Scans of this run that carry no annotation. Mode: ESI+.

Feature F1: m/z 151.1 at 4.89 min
Major (> 15 %):
88.9	109.9	130.1	133.0	138.7
Minor (≤ 15 %):
107.0	139.5	151.0

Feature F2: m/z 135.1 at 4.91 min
Major (> 15 %):
88.9	106.9	117.0
Minor (≤ 15 %):
58.9	62.9	72.9	77.0	101.1	118.0	135.1

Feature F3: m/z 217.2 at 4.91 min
Major (> 15 %):
72.9	80.8	98.9	127.0	155.0	170.8	173.0	175.8	199.1	200.2	217.2
Minor (≤ 15 %):
145.0	154.0	156.8	157.7	172.2	179.1	185.1

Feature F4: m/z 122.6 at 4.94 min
Major (> 15 %):
81.0	88.1	95.0	101.3	103.9	105.0	106.1	111.0
Minor (≤ 15 %):
79.1	82.2	85.9	89.0	89.7	93.9	109.8	110.4

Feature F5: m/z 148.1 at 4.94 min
Major (> 15 %):
86.1	102.0	116.1	129.9	130.9	136.5
Minor (≤ 15 %):
69.1	71.9	77.7	91.1	103.9	105.0	112.2	121.1	127.5	148.1

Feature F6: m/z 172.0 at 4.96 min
Major (> 15 %):
71.9	88.9	125.9	154.0
Minor (≤ 15 %):
89.9	116.1	144.9	154.9	172.1

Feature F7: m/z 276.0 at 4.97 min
Major (> 15 %):
193.1	217.0	231.1	232.0	234.0	234.8	252.8	259.0	266.1	266.7	276.4
Minor (≤ 15 %):
84.9	113.0	200.2	230.0	241.0	257.2	258.1

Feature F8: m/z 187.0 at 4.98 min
Major (> 15 %):
87.9	96.9	114.8	124.8	130.2	137.1	140.8	142.9	145.8	155.0	157.1	169.1	170.0	187.2
Minor (≤ 15 %):
111.1	129.0	142.2	168.2

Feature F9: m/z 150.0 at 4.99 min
Major (> 15 %):
129.4	131.9	138.3
Minor (≤ 15 %):
105.8

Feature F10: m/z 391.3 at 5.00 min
Major (> 15 %):
148.9	150.0	151.0	166.9	167.9	279.4	281.2	293.2	346.9	349.0
Minor (≤ 15 %):
169.2	195.1	262.9	275.0	280.7	307.8	329.1	357.1

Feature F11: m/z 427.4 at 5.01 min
Major (> 15 %):
252.4	269.1	270.1	284.9	288.0	391.0	411.3
Minor (≤ 15 %):
130.0	141.8	209.1	294.9	300.8	308.6	330.1	337.8	347.0	399.4

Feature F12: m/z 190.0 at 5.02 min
Major (> 15 %):
130.0	145.0	148.0	149.0	169.0	173.0	181.0
Minor (≤ 15 %):
130.9	144.1	145.9	154.1	159.9	161.0	166.9	169.6	170.1	171.8	178.0

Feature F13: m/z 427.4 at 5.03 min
Major (> 15 %):
129.1	269.0	286.9
Minor (≤ 15 %):
147.0	251.2	269.5	356.5

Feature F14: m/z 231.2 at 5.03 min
Major (> 15 %):
71.9	132.0	185.1	213.0	213.9
Minor (≤ 15 %):
127.2	173.0	187.0	189.1	190.0	199.1	203.1	231.0

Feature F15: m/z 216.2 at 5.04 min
Major (> 15 %):
129.1	132.0	170.0	171.1	172.0	173.1	174.0	175.0	187.9	198.0	199.0	216.1
Minor (≤ 15 %):
75.0	128.2	152.9	157.0	166.0	183.9

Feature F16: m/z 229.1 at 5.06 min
Major (> 15 %):
128.9	146.9	188.0	211.0
Minor (≤ 15 %):
110.9	116.1	151.1	183.0	193.0

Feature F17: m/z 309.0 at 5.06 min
Major (> 15 %):
188.6	254.4	262.9	267.7	290.6	291.1
Minor (≤ 15 %):
190.2	218.9	229.0	240.1	252.9	264.5	299.9	309.1

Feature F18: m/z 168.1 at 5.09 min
Major (> 15 %):
125.8	126.9	149.9	151.0
Minor (≤ 15 %):
111.0	112.0	146.9	167.9

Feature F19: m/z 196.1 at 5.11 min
Major (> 15 %):
133.1	149.9	154.0	154.8	161.0	167.8	178.1	179.1	195.9
Minor (≤ 15 %):
81.1	84.0	121.0	134.1	137.1	138.0	151.0	152.0	175.4

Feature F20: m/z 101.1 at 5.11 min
Major (> 15 %):
58.9	59.9	73.9	82.9
Minor (≤ 15 %):
58.1	73.0	84.0

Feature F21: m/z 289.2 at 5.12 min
Major (> 15 %):
194.9	200.8	204.2	242.9	247.1	248.0	266.0	271.0
Minor (≤ 15 %):
106.9	123.0	176.9	216.6	225.2	228.8	233.1	236.0	268.4	289.3

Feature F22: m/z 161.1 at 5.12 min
Major (> 15 %):
90.9	120.9
Minor (≤ 15 %):
73.1	107.1	117.2	121.9	138.9	140.0	145.0	146.1

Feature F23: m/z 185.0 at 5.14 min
Major (> 15 %):
141.0	143.8	167.0	168.1
Minor (≤ 15 %):
58.8	92.7	102.2	111.0	113.2	134.8	139.9	143.0	149.0	156.9	164.1	172.7

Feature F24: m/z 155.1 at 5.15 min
Major (> 15 %):
108.9	113.8	136.9	155.1
Minor (≤ 15 %):
73.0	93.0	94.9	109.9	111.1	112.0	113.0	118.8	125.2	127.0	134.5	138.0	145.9

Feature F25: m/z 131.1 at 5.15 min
Major (> 15 %):
84.9	85.9	86.9	89.9	101.0	110.0	112.9	113.9	131.1
Minor (≤ 15 %):
69.8	74.0	75.1	110.5

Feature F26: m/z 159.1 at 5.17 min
Major (> 15 %):
96.8	113.9	116.0	116.8	117.8	131.1	138.0	140.9	159.1
Minor (≤ 15 %):
65.0	71.9	99.1	103.1	106.9	115.0	122.9	138.8	142.1

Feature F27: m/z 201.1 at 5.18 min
Major (> 15 %):
129.0	155.0	159.9	182.9
Minor (≤ 15 %):
83.0	95.1	111.1	114.3	131.9	141.0	150.9	156.2	159.1	165.1	179.9	184.2	188.8	200.7

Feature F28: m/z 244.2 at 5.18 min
Major (> 15 %):
198.1	199.2	203.1	226.0	227.1
Minor (≤ 15 %):
127.9	132.1	183.3	187.2	208.0	208.8	220.9	228.1	232.1	244.1

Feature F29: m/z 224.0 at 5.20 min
Major (> 15 %):
121.0	164.9	177.0	178.1	182.9	207.1	224.0
Minor (≤ 15 %):
79.0	93.1	173.2	179.0	181.2	206.2

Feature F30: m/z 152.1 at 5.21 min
Major (> 15 %):
89.9	107.9	110.9	125.1	131.6	133.9	135.0
Minor (≤ 15 %):
88.9	96.0	123.1	123.9	140.2	152.0

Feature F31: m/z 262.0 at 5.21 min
Major (> 15 %):
203.0	219.2	220.1	220.9	244.2	245.2
Minor (≤ 15 %):
119.0	146.2	154.2	156.0	157.1	166.3	190.2	206.2	217.2	217.8	226.2	262.4

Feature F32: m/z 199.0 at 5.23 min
Major (> 15 %):
68.9	80.9	82.9	85.9	93.0	95.0	97.0	107.0	111.1	113.9	120.9	128.1	157.9	181.1	199.2
Minor (≤ 15 %):
78.9	99.9	125.1

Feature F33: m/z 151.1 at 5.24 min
Major (> 15 %):
88.9	109.9	129.9	130.4	133.0	138.7
Minor (≤ 15 %):
107.0	109.1	123.0	150.9

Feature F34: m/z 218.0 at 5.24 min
Major (> 15 %):
154.9	173.2	176.8	199.0	200.0	201.0
Minor (≤ 15 %):
95.0	131.1	155.8	162.9	171.4	172.0	175.2	176.2	178.1	182.0	190.1	218.1

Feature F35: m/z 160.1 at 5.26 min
Major (> 15 %):
118.9	142.0	143.0
Minor (≤ 15 %):
57.1	83.8	87.1	90.0	96.1	99.0	100.1	113.0	114.0	115.1	116.0	126.2	148.3	160.1

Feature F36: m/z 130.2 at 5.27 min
Major (> 15 %):
73.9	102.0	108.8	113.0	130.1
Minor (≤ 15 %):
56.9	72.0	76.9	84.0	84.9	87.1	87.9	103.0	109.5	110.0	112.0	117.9	120.3

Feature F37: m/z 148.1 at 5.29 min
Major (> 15 %):
102.1	126.9	130.0	148.1
Minor (≤ 15 %):
78.0	103.1	105.2	106.9	119.1	119.8	127.7	139.1

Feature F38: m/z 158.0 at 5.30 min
Major (> 15 %):
106.9	116.9	158.0
Minor (≤ 15 %):
102.0	139.9

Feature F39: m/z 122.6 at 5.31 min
Major (> 15 %):
79.0	80.9	81.9	87.9	94.8	101.5	102.0	103.9	105.2	122.8
Minor (≤ 15 %):
59.6	90.5	93.9	106.1	111.0	113.2

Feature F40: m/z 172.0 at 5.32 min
Major (> 15 %):
88.9	125.8
Minor (≤ 15 %):
71.9	89.9	116.0	130.1	154.0	155.0	172.1

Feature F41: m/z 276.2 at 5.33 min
Major (> 15 %):
234.9	259.1
Minor (≤ 15 %):
120.1	143.9	158.4	164.9	170.1	177.0	203.9	213.2	217.0	232.1	234.0	239.1	239.7	252.9	257.7	276.4

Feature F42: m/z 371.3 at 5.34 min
Major (> 15 %):
129.1	147.0	207.2	240.9	259.0	325.0	334.9
Minor (≤ 15 %):
111.1	124.0	251.2	291.1	299.1	300.1	327.1	329.8	343.1	347.6	353.1

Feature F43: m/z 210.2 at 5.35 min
Major (> 15 %):
154.2	165.0	169.1	192.1	193.1	210.1
Minor (≤ 15 %):
124.0	128.0	138.9	151.2	151.9	167.8	173.9	176.1	183.1	185.9	194.1

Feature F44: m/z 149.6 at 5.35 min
Major (> 15 %):
104.0	105.9	120.9	121.9	131.0	132.0
Minor (≤ 15 %):
79.0	81.1	86.7	95.9	104.9	107.0	128.9	133.2	137.4	140.0

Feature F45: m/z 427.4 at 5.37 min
Major (> 15 %):
129.1	268.5	269.1	287.1
Minor (≤ 15 %):
141.1	314.8	315.4	337.0	368.7	408.9	415.4

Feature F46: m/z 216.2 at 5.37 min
Major (> 15 %):
100.2	156.8	160.0	169.8	171.2	174.9	187.9	189.1	195.5	198.1	198.9	216.2
Minor (≤ 15 %):
130.0	174.0	180.0	204.5

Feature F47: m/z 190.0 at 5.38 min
Major (> 15 %):
145.2	147.9	148.8	162.0	166.8	172.0	173.0
Minor (≤ 15 %):
63.8	85.1	107.1	107.9	144.1	146.7	154.3	155.1	158.0	160.0	190.0

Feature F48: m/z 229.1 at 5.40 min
Major (> 15 %):
129.0	146.9	211.0
Minor (≤ 15 %):
111.0	141.2	154.9	187.0	187.9	193.1	229.1

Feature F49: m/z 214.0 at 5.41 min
Major (> 15 %):
88.1	140.8	157.9	168.0	171.0	173.0	187.0	195.2	196.1	197.1	214.1
Minor (≤ 15 %):
131.2	133.1	139.1	158.9	163.0	167.0	185.9

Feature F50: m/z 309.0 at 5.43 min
Major (> 15 %):
149.9	214.2	235.0	250.1	263.1	264.1	265.3	272.9	277.3	290.9	292.1
Minor (≤ 15 %):
116.9	196.0	214.9	237.2	267.9	271.0	291.5

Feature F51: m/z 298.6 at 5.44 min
Major (> 15 %):
179.0	221.1	252.1	253.1	256.9	261.9	262.9	280.1	281.2	289.1	298.4
Minor (≤ 15 %):
125.7	150.3	158.9	205.2	238.0	254.2	279.0

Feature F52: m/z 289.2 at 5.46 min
Major (> 15 %):
145.1	243.0	247.6	253.1	271.0
Minor (≤ 15 %):
127.1	151.1	159.0	169.1	171.3	195.0	197.1	208.1	225.1	229.0	246.2	247.0	280.2

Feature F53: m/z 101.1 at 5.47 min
Major (> 15 %):
57.9	58.9	59.8	74.0	83.0
Minor (≤ 15 %):
72.2	73.0	84.1

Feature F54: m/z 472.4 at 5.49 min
Major (> 15 %):
197.2	275.7	288.0	427.2	435.7	453.5	454.9
Minor (≤ 15 %):
279.9	378.8	381.8	391.1	408.0	409.0	431.0	433.7	440.3	472.8

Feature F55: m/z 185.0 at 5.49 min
Major (> 15 %):
140.9	143.8	167.0	168.0
Minor (≤ 15 %):
139.1	142.2	149.2	153.0	161.8	164.2

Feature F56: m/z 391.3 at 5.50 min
Major (> 15 %):
149.1	150.0	280.6	349.0
Minor (≤ 15 %):
151.0	166.9	255.0	261.5	279.9	281.2	299.3	351.9	354.6	355.9	374.8

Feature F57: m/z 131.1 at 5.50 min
Major (> 15 %):
84.9	87.0	89.9	100.9	113.0	113.9	131.0
Minor (≤ 15 %):
71.9	86.1	88.0	103.0

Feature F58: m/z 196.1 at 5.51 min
Major (> 15 %):
149.9	151.2	153.9	154.9	161.0	178.1	178.9	184.5	196.0
Minor (≤ 15 %):
84.0	95.1	96.0	132.9	137.1	153.0	167.8	174.9	175.7

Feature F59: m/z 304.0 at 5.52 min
Major (> 15 %):
163.9	177.1	191.4	235.2	243.2	245.0	247.2	257.3	258.1	263.0	263.8	268.4	276.1	285.2	286.7	304.3
Minor (≤ 15 %):
273.5	277.1

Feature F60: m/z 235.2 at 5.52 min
Major (> 15 %):
179.1	189.0	192.9	193.9	217.1
Minor (≤ 15 %):
175.1	184.9	211.9	235.0

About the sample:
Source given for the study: sea water
Mass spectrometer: TSQ Vantage (Thermo Scientific)
Setting: coastal bay, surface water
Method: reverse phase LC, TSQ Vantage SRM, ESI
Material: surface seawater
Dataset: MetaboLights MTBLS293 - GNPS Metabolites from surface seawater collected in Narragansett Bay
